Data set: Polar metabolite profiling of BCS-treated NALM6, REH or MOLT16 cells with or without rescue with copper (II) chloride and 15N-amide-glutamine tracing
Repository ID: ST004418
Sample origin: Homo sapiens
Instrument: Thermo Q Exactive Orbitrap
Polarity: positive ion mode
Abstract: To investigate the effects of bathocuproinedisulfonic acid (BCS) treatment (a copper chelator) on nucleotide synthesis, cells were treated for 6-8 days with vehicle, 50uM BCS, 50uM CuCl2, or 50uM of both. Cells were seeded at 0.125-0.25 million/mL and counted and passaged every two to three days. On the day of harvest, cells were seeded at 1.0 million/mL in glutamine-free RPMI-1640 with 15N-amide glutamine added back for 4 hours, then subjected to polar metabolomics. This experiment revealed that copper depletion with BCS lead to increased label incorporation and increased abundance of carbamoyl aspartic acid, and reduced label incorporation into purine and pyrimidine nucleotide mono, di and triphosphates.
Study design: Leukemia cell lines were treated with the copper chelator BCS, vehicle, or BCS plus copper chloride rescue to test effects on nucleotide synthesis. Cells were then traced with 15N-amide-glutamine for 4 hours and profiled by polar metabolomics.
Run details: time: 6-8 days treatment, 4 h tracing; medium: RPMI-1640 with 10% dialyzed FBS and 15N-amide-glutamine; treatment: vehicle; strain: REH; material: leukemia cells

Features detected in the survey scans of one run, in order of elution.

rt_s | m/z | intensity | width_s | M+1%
512 | 231.097 | 6.5e5 | 21 | -
512 | 122.085 | 6.5e5 | 7 | -
512 | 146.045 | 6.5e5 | 12 | -
512 | 101.071 | 6.3e5 | 6 | -
512 | 132.102 | 6.1e5 | 7 | -
512 | 208.082 | 6.0e5 | 21 | -
512 | 191.103 | 5.9e5 | 6 | -
512 | 223.092 | 5.1e5 | 7 | -
512 | 112.087 | 5.1e5 | 6 | -
512 | 266.086 | 5.0e5 | 25 | -
512 | 246.001 | 4.7e5 | 18 | -
512 | 111.092 | 4.5e5 | 7 | -
512 | 206.066 | 4.5e5 | 13 | -
512 | 144.066 | 4.4e5 | 19 | -
512 | 264.071 | 4.4e5 | 19 | -
512 | 87.092 | 4.3e5 | 21 | -
512 | 84.044 | 4.2e5 | 9 | -
512 | 195.062 | 4.1e5 | 7 | -
512 | 175.072 | 3.9e5 | 13 | -
512 | 176.056 | 3.7e5 | 9 | -
512 | 243.047 | 3.6e5 | 13 | -
512 | 73.076 | 3.4e5 | 22 | -
512 | 118.050 | 3.4e5 | 6 | -
512 | 89.035 | 3.4e5 | 9 | -
512 | 285.057 | 3.3e5 | 18 | -
512 | 236.014 | 3.1e5 | 13 | -
512 | 239.139 | 3.1e5 | 21 | -
512 | 139.119 | 2.9e5 | 13 | -
512 | 221.113 | 2.9e5 | 19 | -
512 | 291.068 | 2.8e5 | 10 | -
512 | 102.066 | 2.7e5 | 22 | -
512 | 97.076 | 2.7e5 | 15 | -
512 | 117.066 | 2.6e5 | 22 | -
512 | 316.063 | 2.6e5 | 19 | -
512 | 156.072 | 2.4e5 | 10 | -
512 | 113.108 | 2.4e5 | 9 | -
512 | 124.100 | 2.4e5 | 18 | -
512 | 131.082 | 2.2e5 | 15 | -
512 | 265.102 | 2.2e5 | 18 | -
512 | 102.128 | 2.2e5 | 9 | -
512 | 90.091 | 2.2e5 | 9 | -
512 | 89.071 | 2.1e5 | 29 | -
512 | 129.018 | 2.1e5 | 10 | -
512 | 189.051 | 2.0e5 | 9 | -
512 | 75.055 | 2.0e5 | 26 | -
512 | 229.043 | 1.9e5 | 9 | -
512 | 119.082 | 1.9e5 | 10 | -
512 | 205.082 | 1.9e5 | 53 | -
512 | 200.056 | 1.8e5 | 18 | -
512 | 100.039 | 1.8e5 | 19 | -
512 | 233.026 | 1.8e5 | 7 | -
512 | 346.056 | 1.8e5 | 9 | -
512 | 72.044 | 1.7e5 | 16 | -
512 | 178.035 | 1.6e5 | 13 | -
512 | 207.061 | 1.6e5 | 9 | -
512 | 122.081 | 1.5e5 | 10 | -
512 | 103.050 | 1.5e5 | 13 | -
512 | 144.077 | 1.5e5 | 18 | -
512 | 163.072 | 1.4e5 | 9 | -
512 | 186.040 | 1.4e5 | 15 | -
512 | 244.042 | 1.4e5 | 10 | -
512 | 222.061 | 1.4e5 | 16 | -
512 | 248.016 | 1.4e5 | 13 | -
512 | 115.087 | 1.3e5 | 21 | -
512 | 146.048 | 1.3e5 | 9 | -
512 | 100.051 | 1.3e5 | 18 | -
512 | 251.051 | 1.1e5 | 9 | -
512 | 334.075 | 1.1e5 | 7 | -
512 | 274.053 | 1.0e5 | 7 | -
512 | 343.043 | 1.0e5 | 7 | -
512 | 115.039 | 1.0e5 | 15 | -
512 | 133.061 | 1.0e5 | 93 | -
512 | 284.097 | 9.1e4 | 28 | -
512 | 91.050 | 8.8e4 | 21 | -
514 | 345.041 | 1.7e5 | 15 | -
514 | 272.039 | 1.5e5 | 9 | -
514 | 228.049 | 1.0e5 | 16 | -
515 | 338.049 | 6.9e5 | 10 | -
515 | 340.045 | 5.8e5 | 10 | -
515 | 719.054 | 4.6e5 | 7 | -
515 | 469.039 | 4.1e5 | 9 | -
515 | 347.057 | 3.5e5 | 12 | -
515 | 446.052 | 3.0e5 | 10 | -
515 | 464.083 | 2.8e5 | 7 | -
515 | 444.055 | 2.8e5 | 10 | -
515 | 369.022 | 2.7e5 | 9 | -
515 | 364.067 | 2.6e5 | 12 | -
515 | 349.123 | 2.5e5 | 16 | -
515 | 336.052 | 2.5e5 | 12 | -
515 | 401.067 | 2.3e5 | 16 | -
515 | 707.071 | 2.2e5 | 9 | -
515 | 448.049 | 2.1e5 | 7 | -
515 | 342.042 | 1.9e5 | 13 | -
515 | 499.057 | 1.8e5 | 13 | -
515 | 177.044 | 1.8e5 | 10 | -
515 | 179.041 | 1.7e5 | 6 | -
515 | 124.125 | 1.7e5 | 15 | -
515 | 285.046 | 1.4e5 | 10 | -
515 | 393.049 | 1.4e5 | 10 | -
515 | 286.054 | 1.3e5 | 24 | -
515 | 386.049 | 1.3e5 | 12 | -
517 | 149.082 | 8.7e5 | 6 | -
517 | 81.045 | 8.5e5 | 7 | -
518 | 87.055 | 1.3e5 | 21 | -
518 | 145.098 | 9.4e4 | 21 | -
520 | 161.092 | 3.1e5 | 6 | -
520 | 203.103 | 2.9e5 | 12 | -
520 | 174.998 | 2.6e5 | 12 | -
520 | 382.077 | 2.6e5 | 12 | -
520 | 170.045 | 1.8e5 | 25 | -
520 | 142.061 | 1.8e5 | 25 | -
520 | 311.107 | 1.8e5 | 9 | -
520 | 86.096 | 1.6e5 | 13 | -
520 | 236.998 | 1.6e5 | 15 | -
520 | 410.072 | 1.5e5 | 10 | -
520 | 215.103 | 1.4e5 | 7 | -
520 | 219.135 | 1.1e5 | 13 | -
520 | 145.061 | 1.0e5 | 18 | -
520 | 123.067 | 8.1e4 | 16 | -
520 | 154.061 | 7.1e4 | 12 | -
521 | 80.948 | 2.6e5 | 12 | -
521 | 240.107 | 8.2e4 | 12 | -
523 | 85.076 | 4.4e5 | 24 | -
523 | 197.056 | 3.3e5 | 38 | -
523 | 411.120 | 2.6e5 | 6 | -
523 | 98.984 | 1.9e5 | 9 | -
523 | 375.197 | 1.9e5 | 12 | -
523 | 332.145 | 1.6e5 | 10 | -
523 | 205.071 | 1.5e5 | 10 | -
524 | 88.076 | 8.3e5 | 18 | -
524 | 106.086 | 6.4e5 | 10 | -
524 | 141.999 | 6.1e5 | 16 | -
524 | 114.055 | 5.4e5 | 21 | -
524 | 130.063 | 2.3e5 | 7 | -
524 | 153.090 | 1.0e5 | 15 | -
526 | 84.044 | 2.3e5 | 6 | -
526 | 117.114 | 1.6e5 | 19 | -
526 | 70.065 | 9.5e4 | 21 | -
527 | 234.080 | 4.2e5 | 16 | 27
527 | 255.058 | 4.0e5 | 13 | -
527 | 71.072 | 1.7e5 | 19 | -
527 | 329.004 | 1.4e5 | 23 | -
530 | 432.142 | 6.6e5 | 13 | -
530 | 86.096 | 5.4e5 | 15 | -
530 | 71.073 | 4.9e5 | 16 | -
530 | 314.107 | 3.7e5 | 19 | -
530 | 159.077 | 3.7e5 | 24 | -
530 | 135.096 | 3.7e5 | 16 | -
530 | 322.123 | 3.5e5 | 13 | -
530 | 612.167 | 2.9e5 | 12 | -
530 | 123.989 | 2.2e5 | 13 | -
530 | 166.063 | 2.2e5 | 15 | -
530 | 316.161 | 2.2e5 | 7 | -
530 | 213.048 | 2.1e5 | 24 | -
530 | 252.120 | 2.0e5 | 13 | -
530 | 294.089 | 1.8e5 | 22 | -
530 | 123.100 | 1.5e5 | 18 | -
530 | 117.102 | 1.4e5 | 43 | -
530 | 204.064 | 1.1e5 | 12 | -
530 | 367.004 | 1.0e5 | 16 | -
530 | 313.142 | 9.8e4 | 15 | -
530 | 102.091 | 9.2e4 | 29 | -
532 | 284.105 | 7.4e5 | 10 | -
532 | 98.984 | 5.4e5 | 16 | -
532 | 319.062 | 5.0e5 | 21 | -
532 | 296.064 | 4.8e5 | 9 | -
532 | 251.124 | 4.6e5 | 16 | -
532 | 164.085 | 3.8e5 | 9 | -
532 | 515.213 | 3.6e5 | 9 | -
532 | 173.201 | 3.3e5 | 19 | -
532 | 211.019 | 3.0e5 | 15 | -
532 | 294.108 | 2.2e5 | 12 | -
532 | 666.130 | 2.0e5 | 9 | -
532 | 221.018 | 2.0e5 | 12 | -
532 | 431.146 | 1.6e5 | 9 | -
532 | 283.109 | 1.5e5 | 12 | -
532 | 130.159 | 1.4e5 | 12 | -
532 | 433.092 | 7.9e4 | 21 | -
533 | 123.080 | 2.4e5 | 9 | -
533 | 172.142 | 1.3e5 | 19 | -
535 | 258.217 | 8.3e5 | 19 | -
535 | 258.003 | 3.9e5 | 16 | -
535 | 113.035 | 2.3e5 | 12 | -
535 | 315.068 | 2.2e5 | 22 | -
535 | 285.093 | 2.1e5 | 25 | -
535 | 258.154 | 1.9e5 | 13 | -
535 | 380.166 | 1.8e5 | 21 | -
535 | 358.114 | 1.7e5 | 10 | -
535 | 258.139 | 1.6e5 | 12 | -
535 | 194.085 | 1.6e5 | 49 | -
535 | 454.120 | 1.5e5 | 16 | -
535 | 284.076 | 1.4e5 | 10 | -
535 | 363.070 | 1.1e5 | 12 | -
535 | 378.101 | 1.1e5 | 16 | -
535 | 160.133 | 1.1e5 | 12 | -
535 | 217.129 | 1.0e5 | 12 | -
535 | 396.112 | 9.1e4 | 12 | -
536 | 129.066 | 8.2e5 | 13 | -
536 | 362.082 | 8.0e5 | 19 | -
536 | 269.099 | 7.8e5 | 23 | -
536 | 390.059 | 7.0e5 | 16 | 15
536 | 275.075 | 7.0e5 | 18 | -
536 | 408.112 | 5.2e5 | 13 | -
536 | 110.071 | 5.0e5 | 18 | -
536 | 296.096 | 4.7e5 | 15 | -
536 | 256.104 | 4.4e5 | 18 | -
536 | 310.125 | 3.9e5 | 16 | -
536 | 405.208 | 3.5e5 | 13 | -
536 | 444.379 | 3.2e5 | 19 | -
536 | 380.081 | 3.1e5 | 28 | -
536 | 281.095 | 3.0e5 | 16 | -
536 | 361.086 | 2.9e5 | 18 | -
536 | 356.070 | 2.3e5 | 16 | -
536 | 282.081 | 2.2e5 | 15 | -
536 | 293.010 | 2.2e5 | 16 | -
536 | 421.334 | 2.1e5 | 22 | -
536 | 212.165 | 2.0e5 | 19 | -
536 | 337.090 | 1.9e5 | 15 | -
536 | 433.330 | 1.9e5 | 23 | -
536 | 395.014 | 1.9e5 | 22 | -
536 | 377.165 | 1.8e5 | 26 | -
536 | 288.055 | 1.8e5 | 15 | -
536 | 198.186 | 1.8e5 | 19 | -
536 | 255.096 | 1.6e5 | 16 | -
536 | 199.061 | 1.6e5 | 22 | -
536 | 234.061 | 1.4e5 | 10 | -
536 | 240.107 | 1.4e5 | 10 | -
536 | 256.263 | 1.4e5 | 28 | -
536 | 302.243 | 1.3e5 | 16 | -
536 | 128.071 | 1.3e5 | 15 | -
536 | 321.128 | 1.3e5 | 12 | -
536 | 229.198 | 1.3e5 | 12 | -
536 | 315.080 | 1.2e5 | 7 | -
536 | 131.082 | 1.0e5 | 6 | -
536 | 342.102 | 1.0e5 | 22 | -
536 | 384.092 | 9.7e4 | 16 | -
536 | 322.113 | 9.6e4 | 18 | -
536 | 171.040 | 8.9e4 | 10 | -
538 | 323.093 | 8.3e5 | 13 | -
538 | 293.086 | 8.0e5 | 21 | -
538 | 223.093 | 4.8e5 | 15 | -
538 | 371.040 | 3.6e5 | 18 | -
538 | 430.108 | 2.5e5 | 13 | -
538 | 164.091 | 2.2e5 | 15 | -
538 | 346.058 | 1.7e5 | 18 | -
538 | 272.075 | 1.6e5 | 13 | -
538 | 393.102 | 1.3e5 | 22 | -
538 | 344.057 | 1.2e5 | 7 | -
538 | 276.195 | 1.1e5 | 9 | -
538 | 290.240 | 1.0e5 | 23 | -
538 | 274.091 | 1.0e5 | 13 | -
538 | 353.118 | 8.8e4 | 7 | -
538 | 243.049 | 7.8e4 | 10 | -
539 | 164.085 | 4.7e5 | 15 | -
539 | 367.037 | 4.1e5 | 10 | -
539 | 419.081 | 3.7e5 | 16 | -
539 | 237.108 | 3.7e5 | 18 | -
539 | 427.159 | 1.9e5 | 7 | -
539 | 459.074 | 1.7e5 | 10 | -
539 | 119.045 | 1.6e5 | 12 | -
539 | 158.165 | 1.4e5 | 29 | -
539 | 189.051 | 1.4e5 | 16 | -
539 | 264.078 | 1.1e5 | 10 | -
539 | 171.055 | 1.0e5 | 7 | -
539 | 197.045 | 7.8e4 | 19 | -
540 | 72.081 | 4.6e5 | 7 | -
540 | 391.097 | 4.3e5 | 13 | -
540 | 192.040 | 3.0e5 | 10 | -
540 | 164.067 | 3.0e5 | 23 | -
540 | 502.137 | 2.6e5 | 10 | -
540 | 146.165 | 2.0e5 | 13 | -
540 | 316.063 | 1.7e5 | 18 | -
540 | 198.149 | 1.2e5 | 18 | -
540 | 473.198 | 1.1e5 | 6 | -
540 | 329.144 | 1.1e5 | 7 | -
540 | 300.200 | 9.4e4 | 13 | -
542 | 228.111 | 7.6e5 | 12 | -
542 | 350.063 | 7.4e5 | 13 | -
542 | 123.041 | 3.0e5 | 22 | -
542 | 379.097 | 1.6e5 | 16 | -
542 | 163.133 | 1.5e5 | 28 | -
542 | 271.092 | 1.4e5 | 10 | -
542 | 358.071 | 1.3e5 | 12 | -
542 | 174.076 | 1.1e5 | 7 | -
542 | 190.050 | 1.1e5 | 28 | -
542 | 181.061 | 9.6e4 | 13 | -
543 | 209.077 | 7.9e5 | 42 | -
543 | 228.195 | 7.7e5 | 51 | -
543 | 158.154 | 7.7e5 | 50 | -
543 | 296.130 | 6.8e5 | 34 | -
543 | 244.190 | 6.7e5 | 21 | 16
543 | 461.358 | 5.0e5 | 6 | -
543 | 721.504 | 4.3e5 | 9 | -
543 | 542.070 | 3.5e5 | 9 | -
543 | 138.056 | 3.1e5 | 18 | -
543 | 139.123 | 3.0e5 | 13 | -
543 | 128.144 | 2.4e5 | 21 | -
543 | 175.043 | 2.0e5 | 15 | -
543 | 518.257 | 1.6e5 | 10 | -
543 | 227.184 | 1.6e5 | 13 | -
543 | 138.092 | 1.4e5 | 15 | -
543 | 290.268 | 1.1e5 | 13 | -
543 | 420.084 | 1.0e5 | 7 | -
543 | 90.091 | 9.4e4 | 6 | -
545 | 332.561 | 7.6e5 | 12 | 45
545 | 243.097 | 6.6e5 | 10 | -
545 | 686.093 | 5.9e5 | 10 | -
545 | 317.122 | 3.8e5 | 9 | -
545 | 582.989 | 2.3e5 | 15 | -
545 | 88.022 | 1.2e5 | 43 | -
545 | 74.011 | 1.1e5 | 6 | -
546 | 169.986 | 3.3e5 | 4 | -
546 | 131.041 | 3.3e5 | 17 | -
546 | 221.003 | 2.5e5 | 7 | -
546 | 97.076 | 2.2e5 | 10 | -
546 | 811.109 | 1.5e5 | 6 | -
548 | 136.062 | 8.5e5 | 17 | -
548 | 73.790 | 8.4e5 | 9 | -
548 | 789.125 | 6.7e5 | 7 | -
548 | 437.091 | 5.9e5 | 20 | -
548 | 295.138 | 3.1e5 | 7 | -
548 | 914.142 | 2.8e5 | 10 | -
548 | 142.050 | 2.6e5 | 21 | -
548 | 75.031 | 2.3e5 | 7 | -
548 | 458.100 | 2.0e5 | 10 | -
548 | 150.027 | 1.9e5 | 4 | -
549 | 280.135 | 8.8e5 | 26 | -
549 | 167.049 | 6.7e5 | 15 | -
549 | 239.149 | 3.5e5 | 28 | -
549 | 398.031 | 3.0e5 | 15 | -
549 | 73.789 | 2.3e5 | 17 | -
549 | 213.160 | 2.1e5 | 28 | -
549 | 136.112 | 1.8e5 | 28 | -
551 | 81.045 | 7.4e5 | 10 | -
551 | 85.041 | 6.1e5 | 16 | -
552 | 85.052 | 6.0e5 | 14 | -
552 | 101.071 | 5.0e5 | 17 | -
552 | 103.071 | 4.0e5 | 13 | -
552 | 103.052 | 1.7e5 | 14 | -
552 | 102.128 | 1.1e5 | 20 | -
554 | 236.076 | 7.6e5 | 17 | -
554 | 508.123 | 7.4e5 | 7 | -
554 | 183.040 | 4.3e5 | 14 | -
554 | 611.082 | 4.0e5 | 9 | -
554 | 523.048 | 3.8e5 | 9 | -
554 | 230.186 | 3.7e5 | 19 | -
554 | 143.049 | 3.2e5 | 14 | -
554 | 119.086 | 2.9e5 | 129 | -
554 | 80.050 | 2.6e5 | 17 | -
554 | 108.011 | 2.2e5 | 16 | -
554 | 127.020 | 2.0e5 | 17 | -
555 | 486.072 | 8.3e5 | 19 | -
555 | 74.024 | 3.3e5 | 12 | -
555 | 127.022 | 2.9e5 | 9 | -
556 | 232.081 | 8.1e5 | 20 | -
556 | 148.083 | 5.4e5 | 10 | -
556 | 130.058 | 5.2e5 | 20 | -
556 | 130.040 | 4.7e5 | 12 | -
556 | 222.061 | 4.3e5 | 19 | -
556 | 130.034 | 4.2e5 | 14 | -
556 | 292.102 | 3.0e5 | 31 | -
556 | 626.976 | 3.0e5 | 14 | -
556 | 146.981 | 2.6e5 | 14 | -
556 | 282.081 | 2.2e5 | 13 | -
556 | 290.086 | 1.8e5 | 35 | -
556 | 288.070 | 1.5e5 | 14 | -
558 | 551.074 | 6.5e5 | 17 | 39
558 | 144.982 | 4.5e5 | 28 | -
558 | 306.081 | 3.6e5 | 23 | -
558 | 131.039 | 2.2e5 | 12 | -
558 | 344.096 | 2.0e5 | 19 | -
559 | 365.081 | 4.8e5 | 16 | -
559 | 85.028 | 4.8e5 | 19 | -
559 | 323.107 | 1.9e5 | 44 | -
561 | 360.149 | 6.0e5 | 13 | -
561 | 128.034 | 4.4e5 | 23 | -
561 | 308.097 | 3.4e5 | 17 | -
561 | 133.102 | 2.8e5 | 12 | -
561 | 370.096 | 2.6e5 | 12 | -
561 | 225.072 | 1.9e5 | 13 | -
561 | 239.139 | 1.7e5 | 14 | -
561 | 277.102 | 1.7e5 | 10 | -
562 | 255.016 | 7.0e5 | 13 | -
562 | 368.081 | 4.7e5 | 16 | -
562 | 113.023 | 3.3e5 | 17 | -
562 | 311.050 | 2.2e5 | 10 | -
562 | 377.027 | 1.6e5 | 13 | -
562 | 179.064 | 1.6e5 | 9 | -
562 | 262.091 | 1.3e5 | 12 | -
564 | 146.045 | 6.4e5 | 19 | -
564 | 197.056 | 6.3e5 | 13 | -
564 | 157.061 | 5.0e5 | 12 | -
564 | 266.086 | 4.8e5 | 28 | -
564 | 230.027 | 4.7e5 | 12 | -
564 | 248.076 | 3.8e5 | 19 | -
564 | 296.096 | 3.6e5 | 14 | -
564 | 318.080 | 3.6e5 | 16 | -
564 | 217.082 | 3.3e5 | 13 | -
564 | 284.028 | 3.0e5 | 13 | -
564 | 235.092 | 2.3e5 | 14 | -
